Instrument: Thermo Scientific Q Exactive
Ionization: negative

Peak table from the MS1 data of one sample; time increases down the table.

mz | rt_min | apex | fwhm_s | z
581.049 | 1.14 | 1.1e5 | 5 | -
419.229 | 1.14 | 9.2e4 | 5 | -
484.213 | 1.14 | 8.4e4 | 4 | -
250.145 | 1.15 | 2.9e5 | 7 | -
607.095 | 1.15 | 2.8e5 | 4 | -
413.272 | 1.15 | 2.5e5 | 6 | -
671.107 | 1.15 | 2.2e5 | 3 | -
672.138 | 1.15 | 1.8e5 | 4 | -
238.941 | 1.15 | 1.8e5 | 6 | -
543.082 | 1.15 | 1.7e5 | 6 | -
252.073 | 1.15 | 9.6e4 | 4 | -
100.737 | 1.15 | 8.0e4 | 4 | -
389.077 | 1.16 | 2.0e5 | 5 | -
167.020 | 1.16 | 1.9e5 | 6 | -
412.192 | 1.16 | 1.5e5 | 4 | -
418.049 | 1.16 | 1.3e5 | 5 | -
455.318 | 1.16 | 1.1e5 | 6 | -
445.084 | 1.16 | 1.1e5 | 4 | -
479.069 | 1.16 | 1.0e5 | 3 | -
449.042 | 1.16 | 9.0e4 | 5 | -
441.303 | 1.16 | 8.2e4 | 5 | -
343.171 | 1.17 | 3.1e5 | 8 | -
507.030 | 1.17 | 1.8e5 | 6 | -
375.025 | 1.17 | 1.7e5 | 6 | -
165.108 | 1.17 | 1.7e5 | 6 | -
451.306 | 1.17 | 1.5e5 | 7 | -
372.275 | 1.17 | 1.2e5 | 5 | -
226.025 | 1.17 | 1.2e5 | 6 | -
92.022 | 1.17 | 1.1e5 | 4 | -
523.079 | 1.17 | 9.4e4 | 5 | -
91.957 | 1.17 | 9.2e4 | 5 | -
412.275 | 1.17 | 8.3e4 | 3 | -
355.322 | 1.17 | 7.1e4 | 3 | -
415.307 | 1.18 | 3.2e5 | 6 | -
864.576 | 1.18 | 2.8e5 | 5 | 1
866.592 | 1.18 | 2.6e5 | 3 | -
685.543 | 1.18 | 1.7e5 | 5 | -
655.421 | 1.18 | 1.4e5 | 6 | -
404.301 | 1.18 | 1.3e5 | 6 | -
461.312 | 1.18 | 1.0e5 | 5 | -
653.301 | 1.18 | 8.6e4 | 3 | -
426.291 | 1.18 | 8.6e4 | 2 | -
431.032 | 1.19 | 1.7e5 | 5 | -
467.244 | 1.19 | 1.7e5 | 5 | -
868.607 | 1.19 | 1.6e5 | 24 | 1
357.014 | 1.19 | 1.6e5 | 5 | -
432.221 | 1.19 | 1.3e5 | 3 | -
153.056 | 1.19 | 1.2e5 | 4 | -
713.574 | 1.19 | 1.1e5 | 5 | -
838.559 | 1.19 | 1.0e5 | 2 | -
300.030 | 1.19 | 8.6e4 | 2 | -
494.333 | 1.19 | 7.6e4 | 3 | -
196.011 | 1.19 | 7.4e4 | 7 | -
315.058 | 1.20 | 3.2e5 | 4 | -
321.174 | 1.20 | 2.8e5 | 4 | -
466.302 | 1.20 | 2.8e5 | 5 | -
433.012 | 1.20 | 2.5e5 | 6 | -
339.327 | 1.20 | 1.9e5 | 4 | -
205.160 | 1.20 | 1.8e5 | 7 | -
352.213 | 1.20 | 1.3e5 | 5 | -
395.244 | 1.20 | 1.2e5 | 6 | -
341.306 | 1.20 | 1.1e5 | 3 | -
344.174 | 1.20 | 8.9e4 | 5 | -
229.054 | 1.20 | 8.0e4 | 3 | -
415.288 | 1.21 | 3.0e5 | 7 | -
297.280 | 1.21 | 2.5e5 | 2 | -
238.943 | 1.21 | 1.6e5 | 3 | -
367.358 | 1.21 | 1.4e5 | 3 | -
237.150 | 1.21 | 1.3e5 | 5 | -
249.150 | 1.21 | 1.1e5 | 7 | -
686.545 | 1.21 | 8.0e4 | 3 | -
345.282 | 1.22 | 2.5e5 | 2 | -
307.264 | 1.22 | 2.4e5 | 3 | -
377.004 | 1.22 | 2.3e5 | 3 | -
339.290 | 1.22 | 2.3e5 | 4 | -
405.286 | 1.22 | 1.9e5 | 5 | -
358.994 | 1.22 | 1.6e5 | 3 | -
433.050 | 1.22 | 1.4e5 | 3 | -
496.045 | 1.22 | 1.2e5 | 8 | -
410.801 | 1.22 | 9.7e4 | 2 | -
356.190 | 1.23 | 3.2e5 | 3 | 1
301.006 | 1.23 | 2.4e5 | 5 | -
301.023 | 1.23 | 2.3e5 | 6 | -
313.275 | 1.23 | 2.0e5 | 3 | -
449.053 | 1.23 | 1.5e5 | 2 | -
537.488 | 1.23 | 1.2e5 | 3 | -
379.197 | 1.23 | 9.6e4 | 12 | -
241.039 | 1.23 | 3.3e5 | 6 | -
301.015 | 1.23 | 3.1e5 | 2 | -
602.346 | 1.23 | 2.9e5 | 3 | -
227.202 | 1.23 | 2.8e5 | 3 | -
136.862 | 1.23 | 2.8e5 | 7 | -
320.169 | 1.23 | 2.5e5 | 2 | -
241.217 | 1.23 | 2.2e5 | 3 | -
375.035 | 1.23 | 2.2e5 | 2 | -
311.259 | 1.23 | 1.8e5 | 3 | -
305.161 | 1.23 | 1.7e5 | 15 | -
480.309 | 1.23 | 1.4e5 | 3 | -
236.096 | 1.23 | 1.4e5 | 3 | -
363.202 | 1.23 | 1.3e5 | 10 | -
